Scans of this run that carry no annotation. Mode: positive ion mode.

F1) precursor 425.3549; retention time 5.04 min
155.038   100
127.039   39
81.024   32
109.025   31
85.056   18
71.038   14
156.042   9
173.051   4
110.029   3
203.102   3
121.064   2
237.087   2
127.111   2

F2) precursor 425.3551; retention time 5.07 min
155.038   100
127.039   33
109.025   30
81.024   24
85.056   16
71.037   11
156.042   9
173.051   3
110.029   3
82.028   2
128.044   2

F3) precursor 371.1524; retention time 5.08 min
371.151   100
368.416   14
369.417   13
369.284   8
369.177   6
133.063   6
169.058   5
171.072   5
237.125   5

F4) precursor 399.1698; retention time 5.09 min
399.170   100
142.904   33
123.043   6
179.045   5
107.046   5
209.061   4
123.007   4
397.279   4
160.918   4
319.208   4
237.089   4
89.015   3
268.101   3
95.043   3
397.212   3

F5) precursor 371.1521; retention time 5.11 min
371.152   100
369.421   10
183.034   7
255.103   7
111.010   7
368.418   7
123.005   6
369.282   5
153.059   5
123.044   4
369.393   4

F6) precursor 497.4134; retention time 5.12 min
497.414   100
297.223   16
123.006   11
207.076   8
193.054   8
495.410   6
179.076   5
95.043   5
123.045   5
251.103   5
253.108   5
125.057   4
239.104   4
183.032   4
121.068   4

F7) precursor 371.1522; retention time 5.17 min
368.378   100
369.381   57
371.151   42
130.123   23
256.243   17
313.317   10
312.312   10
131.125   6
95.044   4
109.063   4
237.088   3
116.068   3
369.215   3
369.279   3
221.060   3
123.040   3
135.082   3
205.059   3
314.318   2
181.054   2
257.253   2

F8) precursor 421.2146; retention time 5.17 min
341.254   100
155.038   69
109.025   36
127.039   24
81.024   22
342.256   12
85.056   10
71.037   6
418.256   3
419.270   3
165.058   2
97.022   2
335.172   2
209.087   2
137.060   2

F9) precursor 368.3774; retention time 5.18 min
368.378   100
312.313   20
130.123   18
256.244   5
237.083   5
313.312   5
131.126   2
180.046   2
123.041   2
172.139   2
132.131   2
153.017   2
238.095   2
88.031   2
265.125   2
235.106   2

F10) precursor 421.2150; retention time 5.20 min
341.253   100
155.038   48
81.024   26
109.025   25
127.039   18
342.257   14
71.038   5
85.057   5
173.052   3
291.143   2

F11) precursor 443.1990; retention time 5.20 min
443.197   100
142.905   16
321.187   6
127.038   5
155.038   4
363.232   3
137.024   3
123.002   3
109.059   2
195.072   2
85.058   2
237.126   2
93.028   2
97.024   2
441.268   2
123.041   2
400.184   2
160.928   1
182.065   1
221.096   1
195.039   1

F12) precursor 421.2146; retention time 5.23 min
341.254   100
155.039   62
109.024   34
81.024   26
127.039   23
342.255   15
419.237   8
71.038   6
421.212   5
79.008   3
179.042   3
85.056   3
123.044   3
335.162   2
142.026   2
251.069   2
149.039   2
209.089   2

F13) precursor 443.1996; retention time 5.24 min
443.199   100
142.903   12
363.240   10
155.039   6
123.004   6
237.088   5
441.315   5
165.062   4
137.021   4
81.025   4
123.044   4
181.057   4
295.131   4
97.024   4
253.125   4
124.048   4
225.053   3
181.095   3
364.249   3
133.049   3
160.922   3
221.087   3
183.028   3
197.049   3
441.358   3

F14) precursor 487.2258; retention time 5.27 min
487.227   100
447.338   54
142.904   13
448.339   12
485.372   4
367.272   4
237.087   3
239.069   3
181.057   2
407.272   2
368.280   2
485.276   2
179.081   2
173.062   2
195.067   2
169.056   2
408.272   2
195.109   2
137.064   2
163.047   2
124.049   2
210.053   2
307.138   2
123.044   1
485.314   1
111.042   1
155.036   1
321.195   1

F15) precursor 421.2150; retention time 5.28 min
155.038   100
341.252   63
109.025   58
81.023   36
127.040   30
419.238   25
419.274   17
123.005   15
95.042   13
419.187   12
181.055   10
119.050   9
124.048   9
342.265   9
361.217   9
419.154   9
135.081   7
277.127   7
191.040   7
365.144   7
163.039   7
137.061   7
211.069   6
130.008   6
361.163   6
165.060   6
418.299   6
361.267   6

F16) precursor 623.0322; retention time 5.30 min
623.032   100
540.003   93
477.983   37
558.015   37
475.989   19
393.961   17
455.979   16
541.007   14
413.966   13
415.963   12
331.940   11
351.946   8
333.936   6
395.955   6
457.975   5
391.961   4
289.929   4
287.933   4

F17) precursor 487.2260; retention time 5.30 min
487.226   100
447.340   31
142.904   8
448.344   8
407.265   6
109.061   5
485.247   5
367.273   4
209.051   4
485.339   4
485.383   4
123.006   4
235.107   4
137.021   3
138.031   3
133.051   2
109.023   2
485.300   2
121.024   2
144.015   2
239.120   2
151.079   2
239.069   2
368.270   2
155.039   2
169.050   2
83.039   2
237.085   2

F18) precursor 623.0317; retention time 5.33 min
623.033   100
540.004   100
477.985   43
558.013   30
475.989   22
455.982   16
393.960   15
413.969   14
415.965   14
541.009   10
331.942   7
351.951   7
353.943   7
395.960   6
269.921   5
311.930   5
620.315   4
457.981   4
289.923   4
621.413   4
416.951   4
602.028   4
333.938   4
309.935   4

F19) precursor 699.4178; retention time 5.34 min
699.418   100
355.059   9
123.005   6
697.564   6
329.143   6
193.052   5
197.052   5
323.131   4
697.655   4
237.086   4
325.159   4
311.132   4
363.167   4
279.109   4
253.085   4
209.053   4
221.094   4
235.108   3
307.148   3
165.063   3
293.116   3
505.328   3
177.059   3
195.070   3
283.080   3
255.102   3
339.128   3
427.153   3

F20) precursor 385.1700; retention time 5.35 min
385.169   100
255.101   24
237.085   18
181.059   17
279.107   11
383.188   10
137.061   10
179.037   10
109.062   9
135.046   9
123.003   8
95.042   8
98.941   7
151.044   7
245.098   7
147.086   7
127.086   6
183.042   6
153.021   6
197.057   6
205.109   6
193.070   6
179.079   6

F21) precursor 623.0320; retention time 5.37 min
623.032   100
540.002   80
477.985   29
558.012   29
393.961   16
475.987   16
455.982   15
620.315   14
415.966   11
331.938   10
413.967   9
541.008   9
621.316   6
351.947   6
457.980   5
289.927   4
542.002   4
391.963   4
373.952   4
329.945   4
621.415   4
290.911   3
559.021   3

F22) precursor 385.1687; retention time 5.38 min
385.169   100
123.004   7
195.074   5
237.089   5
123.042   5
171.073   5
382.400   5
255.097   4
137.026   4
179.075   4
147.051   4
289.163   4
253.084   3
98.943   3
135.043   3
383.161   3
121.064   3
180.045   3
197.054   3

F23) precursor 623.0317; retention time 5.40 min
623.033   100
540.003   96
477.984   40
558.013   33
393.962   22
475.985   20
455.981   15
541.008   14
620.316   13
415.964   10
331.940   9
413.965   9
351.950   9
457.978   7
559.015   7
621.314   6
621.422   6
619.308   6
478.982   5
371.955   5
290.910   4
289.924   4
245.916   4
291.923   4
267.923   4

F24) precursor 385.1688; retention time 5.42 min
385.168   100
98.941   7
237.090   7
123.006   5
179.077   5
183.034   5
383.193   4
382.401   4
295.135   4
223.072   4
111.040   3
137.065   3
97.991   3
251.104   3
255.103   3
179.045   3
107.046   3
121.027   3
124.984   3
121.063   3
97.022   3
165.056   3
256.102   3
383.235   3
251.063   3

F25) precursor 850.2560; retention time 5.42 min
355.058   100
299.045   45
359.017   41
371.090   36
356.058   31
429.081   25
223.041   24
284.992   19
357.056   17
372.091   13
360.017   11
300.046   10
430.083   10
297.066   9
373.074   9
445.113   9
167.025   9
361.016   8
225.021   8
239.072   6
301.044   6
431.081   6
415.028   5
285.991   5
281.032   5
224.040   4
303.004   4
446.114   4

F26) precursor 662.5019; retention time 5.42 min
136.027   100
662.502   15
495.259   8
137.029   7
551.325   4
607.388   3
439.198   2
496.263   2

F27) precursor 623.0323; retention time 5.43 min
623.031   100
540.002   81
477.983   36
558.018   33
393.961   22
475.987   17
455.981   17
541.005   11
331.940   10
415.960   9
413.969   9
289.929   8
620.312   7
351.949   6
287.931   6
329.944   6
333.937   5
354.933   5
621.411   5
373.953   4
478.977   4
395.958   4
353.938   4
457.975   4

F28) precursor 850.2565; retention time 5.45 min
355.058   100
299.046   45
359.017   43
356.059   36
371.090   30
223.041   23
429.081   22
284.992   22
357.056   18
360.017   15
372.091   11
300.046   10
167.025   10
373.074   10
430.081   9
225.021   9
297.066   8
361.015   8
445.114   7
301.045   7
239.073   6
303.004   5
431.080   5
224.041   5
285.993   5
415.027   4
281.034   4
358.058   4

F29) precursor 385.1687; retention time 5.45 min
385.170   100
197.089   5
383.187   5
98.943   4
123.005   4
383.400   4
179.041   3
195.074   2
171.072   2
124.049   2
238.092   2
197.055   2
163.041   2
121.064   2
225.020   2
253.124   2

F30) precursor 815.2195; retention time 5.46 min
299.045   100
355.059   98
167.026   52
239.074   48
359.015   43
356.056   42
284.990   37
357.054   21
415.023   21
225.019   18
300.047   17
373.072   15
360.017   14
361.011   13
149.012   12
341.011   10
301.046   10
400.976   9
91.014   9
418.992   9
285.991   9
385.172   9
123.004   9
221.059   9
223.049   9
295.131   8
813.410   8
137.024   8

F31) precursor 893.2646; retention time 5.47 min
355.058   100
356.058   32
299.046   32
359.013   27
891.686   26
429.079   23
360.016   19
357.056   17
373.076   15
415.026   13
371.087   11
239.077   11
372.088   10
167.025   10
430.081   10
891.468   9
284.992   9
181.056   9
223.045   8
91.013   8
286.989   8
113.019   7
311.126   7
329.148   7
339.168   7
303.125   7
431.077   7
460.216   7

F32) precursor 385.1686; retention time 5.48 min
385.169   100
382.390   11
371.305   10
370.296   8
255.104   6
383.397   6
383.172   4
137.025   4
123.004   4
123.043   4
107.046   3
109.025   3
197.094   3
183.036   3
142.905   3
214.194   3
163.112   2
197.051   2
99.004   2
225.049   2
181.053   2
165.097   2
179.087   2

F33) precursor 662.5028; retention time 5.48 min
136.027   100
495.261   15
551.326   13
662.502   13
137.027   7
496.265   6
439.193   6
607.398   4
552.325   4
383.132   3

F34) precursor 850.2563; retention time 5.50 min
355.057   100
299.045   60
356.057   49
359.013   41
223.042   33
371.093   29
847.653   20
300.048   19
167.024   17
360.018   16
429.083   15
297.065   13
186.086   13
284.992   12
430.086   11
357.059   11
303.002   10
301.045   9
373.075   9
431.077   8
341.005   8
91.015   7
848.658   6
285.993   6
593.285   6
415.031   6
439.189   6
239.072   6

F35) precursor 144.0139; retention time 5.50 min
112.990   100
121.929   59
144.015   37
111.982   37
126.000   15
113.993   11
123.926   7
127.002   7
70.949   6

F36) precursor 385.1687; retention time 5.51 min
385.168   100
382.394   26
383.395   21
383.173   19
371.306   18
370.298   15
372.312   11
142.906   10
245.153   7
123.042   7
197.051   7
255.100   7
123.003   6
237.087   6
179.040   5
356.287   5
174.962   5
193.061   5
99.005   4
169.053   4
211.063   4
121.063   4
179.086   4
186.157   4
183.032   4
181.057   4
161.103   3
99.043   3

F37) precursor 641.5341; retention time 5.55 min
641.534   100
639.369   6
385.169   5
223.072   5
123.004   4
209.049   3
329.144   3
383.184   3
381.178   2
197.052   2
297.112   2
283.096   2
109.060   2
251.075   2
166.063   2
255.102   2
179.080   2
237.091   2
111.043   2
137.025   2
455.216   1
395.193   1
193.059   1
253.127   1
583.267   1
239.071   1
153.015   1
197.087   1

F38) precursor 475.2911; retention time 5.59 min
251.026   100
307.094   96
363.161   77
308.098   20
252.029   15
364.165   11
473.336   10
269.037   5
115.039   4
419.224   4
174.984   4
197.055   3
144.015   3
152.120   3
473.272   3
173.046   2
179.078   2
357.239   2

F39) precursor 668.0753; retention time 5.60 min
495.261   100
408.989   66
551.326   64
629.374   61
413.022   55
534.058   51
439.197   39
496.263   30
156.013   29
376.998   29
607.392   26
409.994   25
535.062   22
552.330   22
630.380   21
516.045   18
414.025   17
529.028   16
392.997   14
520.058   14
530.036   13
293.063   13
383.131   12
608.391   11
377.998   11
440.202   11
400.012   10
532.023   10

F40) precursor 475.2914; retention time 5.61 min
251.026   100
307.094   98
363.161   84
308.096   18
252.029   12
364.162   12
419.229   6
473.330   5
123.006   4
147.085   3
139.042   3
309.110   2

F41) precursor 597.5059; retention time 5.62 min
597.506   100
124.050   35
122.060   4
125.054   3
429.309   2
363.160   2
133.052   1
595.380   1
237.088   1
137.024   1
595.343   1
123.043   1
293.123   1
307.093   1
419.223   1
195.070   1
209.052   1

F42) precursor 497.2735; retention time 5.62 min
497.274   100
441.210   44
442.218   11
181.056   6
267.102   5
193.056   5
209.053   5
121.025   5
123.005   4
255.094   4
309.112   4
195.075   4
495.242   4
295.133   4
135.085   4
123.042   4
223.073   4
209.104   4
295.097   4
165.018   3
385.144   3
495.291   3
457.405   3
495.394   3
311.138   3
325.147   3
197.053   3
281.116   3

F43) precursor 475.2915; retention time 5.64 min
251.026   100
307.094   89
363.161   59
364.166   17
308.098   16
252.027   10
473.340   6
419.228   3
325.106   3
174.987   2
147.083   2

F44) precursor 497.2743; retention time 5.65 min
497.275   100
441.210   29
442.218   12
495.245   7
237.087   7
251.103   6
221.089   5
209.057   4
137.021   4
235.106   4
123.005   4
309.149   3
123.041   3
193.054   3
197.051   3
163.079   3
223.074   3
293.117   3
138.028   3
179.039   3
385.141   3
239.060   3
307.138   3
482.241   3
495.433   2
110.064   2
121.023   2
195.036   2

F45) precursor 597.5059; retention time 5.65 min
597.506   100
124.050   60
122.058   13
125.053   7
363.159   4
123.005   3
595.373   2
307.092   2
195.068   2
237.090   1
123.059   1
295.098   1
323.130   1

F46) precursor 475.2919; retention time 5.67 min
251.027   100
307.094   80
363.161   62
364.165   17
308.098   15
252.029   8
325.106   3
473.337   3
253.034   3
365.169   3
174.984   3
269.041   3
419.229   2
147.084   2

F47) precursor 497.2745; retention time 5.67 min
497.274   100
441.210   39
442.210   14
237.087   11
123.006   8
495.433   7
495.250   7
195.074   4
193.059   4
295.130   4
255.100   4
123.045   4
307.136   4
144.013   4
209.056   4
277.125   4
165.023   4
423.198   3
164.054   3
223.071   3
385.145   3
181.054   3
197.055   3
309.109   3
149.023   3
122.058   3
311.129   3
280.112   3

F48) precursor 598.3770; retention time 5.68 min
124.050   100
122.059   21
125.052   7
363.157   5
595.345   3
595.385   3
123.060   3
307.091   3
429.305   2
123.003   2
195.073   2

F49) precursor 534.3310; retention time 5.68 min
363.161   100
307.094   55
251.026   28
364.164   24
419.227   23
497.274   16
308.095   10
475.297   5
420.226   4
441.206   4
282.263   4
531.386   3
237.088   3
532.393   3
123.005   3
252.029   3
404.188   3
181.056   2
197.051   2
365.164   2

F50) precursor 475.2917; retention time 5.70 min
251.026   100
307.094   94
363.160   70
308.097   20
252.029   17
364.165   16
473.338   10
365.166   4
419.230   3
209.053   3
123.004   3
269.041   3
473.390   3
253.032   2
267.102   2
307.174   2
147.081   2
179.036   2
109.026   2
415.266   2
421.242   2

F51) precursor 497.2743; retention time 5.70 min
497.274   100
441.212   25
179.039   14
237.088   14
123.003   13
181.057   10
195.073   9
193.058   8
221.095   8
183.034   8
253.087   7
267.101   7
495.431   7
309.149   6
495.238   6
442.222   6
223.073   6
309.117   6
124.013   6
221.054   6
235.073   5
153.058   5
409.207   5
325.141   5
197.055   5
277.121   5
365.154   5
195.032   4

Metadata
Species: Pseudo-nitzschia multistriata
MS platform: impact HD
Run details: extract: methanol; C18 solid phase extraction; material: culture supernatant (exometabolome)
Data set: Pseudo-nitzschia multistriata
Accession: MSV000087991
